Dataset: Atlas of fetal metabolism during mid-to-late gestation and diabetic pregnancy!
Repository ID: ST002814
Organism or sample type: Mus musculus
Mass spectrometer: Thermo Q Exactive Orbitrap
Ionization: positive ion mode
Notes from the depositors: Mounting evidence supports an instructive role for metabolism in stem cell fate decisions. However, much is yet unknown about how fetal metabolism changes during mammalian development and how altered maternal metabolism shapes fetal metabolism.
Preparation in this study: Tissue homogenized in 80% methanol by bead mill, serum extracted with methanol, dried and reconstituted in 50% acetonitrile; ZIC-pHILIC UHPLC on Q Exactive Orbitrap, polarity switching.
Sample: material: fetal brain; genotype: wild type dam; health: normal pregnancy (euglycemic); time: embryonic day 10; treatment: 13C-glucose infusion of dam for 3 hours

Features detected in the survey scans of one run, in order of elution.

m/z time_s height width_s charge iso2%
239.0404 1617 3.8e3 64 - -
294.1327 1617 3.3e3 21 - -
167.0814 1621 3.9e3 64 - -
243.1948 1625 3.9e3 103 - -
246.1695 1625 3.7e3 32 - -
87.0445 1628 4.6e3 28 - -
254.1492 1635 4.4e3 96 - -
433.0410 1635 4.3e3 67 - -
478.0273 1635 3.7e3 32 - -
536.1638 1635 3.5e3 28 - -
170.0810 1639 3.6e3 38 - -
208.1544 1642 4.2e3 28 - -
161.0959 1642 3.8e3 35 - -
196.0126 1642 3.4e3 35 - -
570.4557 1646 3.9e3 39 - -
216.2318 1653 4.9e3 31 - -
209.1533 1653 4.5e3 17 - -
